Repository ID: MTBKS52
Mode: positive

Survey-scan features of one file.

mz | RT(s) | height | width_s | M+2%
593.531 | 970 | 5.8e1 | 22 | -
250.171 | 970 | 4.8e1 | 5 | -
358.287 | 971 | 4.3e1 | 3 | -
686.592 | 971 | 3.7e1 | 4 | -
670.581 | 971 | 3.1e1 | 6 | -
482.442 | 971 | 2.1e1 | 4 | -
182.957 | 971 | 1.9e1 | 4 | -
243.882 | 971 | 1.8e1 | 5 | -
182.191 | 971 | 1.8e1 | 5 | -
550.485 | 971 | 6.9e1 | 4 | -
623.570 | 971 | 4.8e1 | 6 | -
628.528 | 971 | 4.3e1 | 11 | -
268.218 | 971 | 4.2e1 | 3 | -
651.611 | 971 | 3.9e1 | 10 | -
158.965 | 971 | 2.9e1 | 11 | -
626.612 | 971 | 2.4e1 | 5 | -
573.470 | 971 | 2.2e1 | 5 | -
504.416 | 971 | 1.5e1 | 3 | -
604.532 | 972 | 8.5e1 | 29 | -
552.502 | 972 | 8.0e1 | 9 | -
634.575 | 972 | 6.8e1 | 5 | -
562.485 | 972 | 6.1e1 | 8 | -
676.613 | 972 | 5.7e1 | 16 | -
534.466 | 972 | 4.8e1 | 12 | -
441.283 | 972 | 4.5e1 | 6 | -
611.582 | 972 | 2.4e1 | 5 | -
215.113 | 972 | 2.3e1 | 3 | -
728.634 | 972 | 2.3e1 | 4 | -
698.611 | 972 | 2.3e1 | 3 | -
530.439 | 972 | 2.0e1 | 4 | -
301.135 | 972 | 1.5e1 | 7 | -
648.584 | 972 | 7.5e1 | 15 | -
548.476 | 972 | 5.9e1 | 15 | -
596.567 | 972 | 5.9e1 | 8 | -
644.548 | 972 | 5.2e1 | 3 | -
733.642 | 972 | 2.0e1 | 4 | -
457.259 | 972 | 1.4e1 | 4 | -
660.584 | 973 | 5.9e1 | 9 | -
635.576 | 973 | 5.1e1 | 6 | -
643.539 | 973 | 3.0e1 | 10 | -
524.477 | 973 | 5.6e1 | 6 | -
526.504 | 973 | 5.3e1 | 8 | -
637.587 | 973 | 4.1e1 | 6 | -
675.608 | 973 | 2.6e1 | 3 | -
571.460 | 973 | 2.2e1 | 5 | -
732.674 | 973 | 2.1e1 | 4 | -
554.523 | 974 | 6.5e1 | 4 | -
616.529 | 974 | 6.3e1 | 3 | -
595.550 | 974 | 5.2e1 | 9 | -
579.521 | 974 | 5.1e1 | 30 | -
522.462 | 974 | 4.7e1 | 21 | -
139.991 | 974 | 4.0e1 | 2 | -
551.489 | 974 | 3.9e1 | 5 | -
496.444 | 974 | 2.9e1 | 5 | -
547.454 | 974 | 2.3e1 | 13 | -
648.595 | 974 | 6.9e1 | 11 | -
635.566 | 974 | 4.8e1 | 5 | -
690.636 | 974 | 4.2e1 | 6 | -
498.466 | 974 | 3.7e1 | 7 | -
716.637 | 974 | 3.6e1 | 12 | -
111.522 | 974 | 2.5e1 | 9 | -
457.280 | 974 | 1.4e1 | 4 | -
565.504 | 975 | 5.5e1 | 10 | -
633.564 | 975 | 4.4e1 | 4 | -
102.132 | 975 | 2.2e1 | 17 | -
737.665 | 975 | 1.9e1 | 3 | -
633.102 | 975 | 7.5e1 | 3 | -
577.502 | 975 | 4.7e1 | 6 | -
661.592 | 975 | 3.6e1 | 4 | -
649.579 | 975 | 3.4e1 | 5 | -
397.269 | 975 | 1.8e1 | 6 | -
185.113 | 975 | 1.5e1 | 13 | -
646.578 | 976 | 6.2e1 | 3 | -
674.598 | 976 | 4.9e1 | 8 | -
553.511 | 976 | 3.6e1 | 6 | -
670.571 | 976 | 3.5e1 | 9 | -
265.953 | 976 | 2.1e1 | 4 | -
494.432 | 976 | 2.1e1 | 3 | -
590.519 | 976 | 7.5e1 | 38 | -
618.545 | 976 | 7.4e1 | 9 | -
576.504 | 976 | 7.1e1 | 23 | -
536.472 | 976 | 5.3e1 | 5 | -
631.531 | 976 | 4.0e1 | 8 | -
700.597 | 976 | 3.3e1 | 6 | -
484.450 | 976 | 2.1e1 | 6 | -
533.428 | 976 | 2.0e1 | 4 | -
610.581 | 977 | 5.9e1 | 6 | -
650.610 | 977 | 5.5e1 | 4 | -
690.620 | 977 | 5.0e1 | 15 | -
704.632 | 977 | 3.9e1 | 6 | -
570.548 | 977 | 3.6e1 | 11 | -
732.663 | 977 | 2.5e1 | 6 | -
728.664 | 977 | 2.3e1 | 6 | -
509.441 | 977 | 2.0e1 | 7 | -
662.600 | 977 | 7.7e1 | 12 | -
624.579 | 977 | 6.7e1 | 7 | -
621.561 | 977 | 5.3e1 | 7 | -
540.513 | 977 | 5.3e1 | 3 | -
555.524 | 977 | 3.2e1 | 17 | -
556.542 | 977 | 3.1e1 | 8 | -
